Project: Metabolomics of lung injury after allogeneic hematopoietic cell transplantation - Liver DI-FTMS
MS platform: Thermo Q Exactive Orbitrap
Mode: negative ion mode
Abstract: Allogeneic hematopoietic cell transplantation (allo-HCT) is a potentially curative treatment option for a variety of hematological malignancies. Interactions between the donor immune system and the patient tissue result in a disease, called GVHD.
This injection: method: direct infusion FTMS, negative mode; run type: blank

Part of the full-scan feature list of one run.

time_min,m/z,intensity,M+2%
1.06,1504.796,2.9e6,-
1.15,1553.104,5.2e4,-
1.24,227.202,9.2e4,-
1.24,1425.078,5.0e4,-
1.33,1194.837,5.3e4,-
1.42,748.933,3.6e4,-
1.51,1590.725,4.0e4,-
1.60,700.609,4.0e4,-
1.69,1049.841,4.5e4,-
1.96,702.488,5.2e4,-
1.96,603.402,5.2e4,-
1.96,950.783,4.0e4,-
2.05,1036.934,6.3e4,-
2.23,1487.813,1.1e5,-
2.32,173.442,6.7e4,-
2.32,1192.877,5.9e4,-
2.32,1451.799,5.8e4,-
2.32,1302.913,5.3e4,-
2.32,1420.811,4.8e4,-
2.32,1310.799,4.2e4,-
2.41,1520.805,5.7e4,-
2.41,1516.788,4.4e4,-
2.50,283.265,4.3e6,-
2.59,196.843,1.1e5,-
2.77,973.840,7.5e4,-
2.77,1308.811,6.0e4,-
2.77,1374.803,5.5e4,-
2.77,1202.919,5.0e4,-
2.86,1248.825,2.0e6,-
2.86,1348.819,1.6e6,-
2.86,1414.811,1.4e6,-
2.86,1314.817,1.4e6,-
2.86,1148.831,1.3e6,-
2.86,1182.833,1.3e6,-
2.86,1514.805,1.1e6,-
2.86,1448.813,1.0e6,-
2.86,1082.839,9.9e5,-
2.86,1282.827,9.5e5,-
2.86,1214.823,8.5e5,-
2.86,1580.796,6.8e5,-
2.86,1480.803,6.5e5,-
2.86,1548.807,6.1e5,-
2.86,1380.809,5.5e5,-
2.86,1048.837,4.8e5,-
2.86,982.846,4.0e5,-
2.86,1114.829,3.1e5,-
2.86,699.606,2.6e5,-
2.86,1280.815,2.5e5,-
2.86,1016.848,2.2e5,-
2.86,1546.794,2.2e5,-
2.86,1116.841,1.8e5,-
2.86,1058.936,1.5e5,-
2.86,775.622,1.5e5,-
2.86,1092.937,1.3e5,-
2.86,916.854,1.2e5,-
2.86,1446.801,1.1e5,-
2.86,1510.693,9.0e4,-
2.86,173.442,8.8e4,-
2.86,1344.707,7.8e4,-
2.86,1300.721,7.2e4,-
2.86,1378.730,6.9e4,-
3.04,250.976,1.8e5,-
3.32,202.080,1.3e4,-
3.61,740.548,5.4e6,8
3.61,828.564,1.4e6,8
3.61,1352.814,1.3e6,3
3.61,1518.800,1.3e6,5
3.61,1252.820,1.3e6,-
3.61,1418.806,1.2e6,-
3.61,1452.808,1.2e6,3
3.61,1318.812,1.1e6,-
3.61,1152.826,1.1e6,-
3.61,666.511,9.5e5,-
3.61,1552.802,9.3e5,-
3.61,1584.791,8.7e5,23
3.61,1052.832,8.4e5,-
3.61,1484.798,8.3e5,42
3.61,1218.818,8.2e5,6
3.61,1086.834,7.6e5,-
3.61,1186.828,7.5e5,-
3.61,1286.822,6.4e5,-
3.61,986.841,6.2e5,-
3.61,753.543,6.1e5,7
3.61,952.839,5.8e5,-
3.61,1384.804,5.8e5,78
3.61,319.241,5.4e5,29
3.61,886.847,5.2e5,-
3.61,1118.824,5.0e5,15
3.61,265.148,4.5e5,-
3.61,412.219,4.3e5,-
3.61,485.339,4.0e5,-
3.61,291.210,3.8e5,-
3.61,1284.810,3.3e5,-
3.61,715.614,3.1e5,32
3.61,411.226,3.1e5,-
3.61,739.542,3.1e5,-
3.61,291.200,3.1e5,-
3.61,786.853,3.0e5,-
3.61,849.568,3.0e5,-
3.61,279.164,2.9e5,-
3.61,1550.790,2.8e5,-
3.61,852.845,2.4e5,-
3.61,277.185,2.2e5,-
3.61,1018.831,2.2e5,-
3.61,1450.796,2.0e5,-
3.61,1184.816,1.5e5,-
3.61,820.855,1.5e5,-
3.61,305.216,1.4e5,-
3.61,622.521,1.4e5,-
3.61,920.849,1.3e5,-
3.61,513.334,1.3e5,-
3.61,1020.843,1.0e5,-
3.61,720.861,9.6e4,-
3.61,625.353,9.2e4,-
3.61,699.619,9.2e4,-
3.61,797.574,8.5e4,-
3.61,293.180,8.4e4,-
3.61,325.185,7.8e4,-
3.61,737.549,7.7e4,-
3.61,566.444,5.7e4,-
3.61,752.851,5.3e4,-
3.61,1168.737,5.2e4,-
3.61,562.356,5.2e4,-
3.61,489.278,5.2e4,-
3.61,513.370,5.1e4,-
3.61,572.170,4.9e4,-
3.61,665.505,4.9e4,-
3.61,902.369,4.4e4,-
3.61,567.437,4.4e4,-
3.61,311.169,4.3e4,-
3.61,309.175,4.1e4,-
3.61,1250.809,3.7e4,-
3.70,787.577,3.4e6,31
3.70,919.332,1.9e6,-
3.70,735.583,1.7e6,28
3.70,903.337,1.1e6,-
3.70,563.363,1.1e6,26
3.70,921.329,5.1e5,16
3.70,772.611,5.1e5,-
3.70,1486.693,4.6e5,-
3.70,719.588,4.3e5,27
3.70,922.332,2.9e5,-
3.70,1331.827,2.8e5,-
3.70,921.339,2.4e5,34
3.70,981.323,2.2e5,-
3.70,1397.819,2.2e5,-
3.70,786.571,2.1e5,-
3.70,846.736,1.8e5,-
3.70,1165.841,1.7e5,-
3.70,709.553,1.6e5,-
3.70,1531.815,1.5e5,-
3.70,1500.708,1.4e5,-
3.70,1220.713,1.4e5,-
3.70,1365.829,1.3e5,-
3.70,965.328,1.2e5,-
3.70,1400.714,1.2e5,-
3.70,293.176,9.3e4,-
3.70,1131.839,9.0e4,-
3.70,791.581,8.7e4,-
3.70,918.837,8.2e4,-
3.70,1566.700,8.0e4,-
3.70,1173.813,7.9e4,-
3.70,1339.798,7.3e4,-
3.70,888.345,7.1e4,-
3.70,803.572,6.4e4,-
3.70,1065.848,6.3e4,-
3.70,1197.831,6.2e4,-
3.70,1540.185,6.2e4,-
3.70,907.341,5.7e4,-
3.70,739.587,5.5e4,-
3.70,1408.806,5.4e4,-
3.70,814.596,5.4e4,-
3.70,1162.830,5.4e4,-
3.70,1488.190,5.1e4,-
3.70,1356.706,4.7e4,-
3.70,1574.791,4.6e4,-
3.70,1315.970,4.6e4,-
3.70,1110.811,4.5e4,-
3.70,703.491,4.4e4,-
3.70,1222.710,4.4e4,-
3.70,624.518,4.3e4,-
3.70,1589.687,4.0e4,-
3.70,339.200,4.0e4,-
3.70,870.948,3.9e4,-
3.70,1187.609,3.5e4,-
3.70,992.927,3.1e4,-
3.79,1422.698,1.1e5,-
3.79,1403.793,7.0e4,-
3.79,827.558,6.6e4,-
3.79,756.543,5.6e4,-
3.79,691.556,5.2e4,-
3.79,762.602,4.6e4,-
3.79,473.283,4.5e4,-
3.79,1376.790,4.4e4,-
3.79,946.351,3.6e4,-
3.88,255.233,3.4e6,-
3.88,283.265,2.6e6,-
3.88,374.246,2.9e5,-
3.88,1214.843,2.8e5,-
3.88,1314.837,2.8e5,32
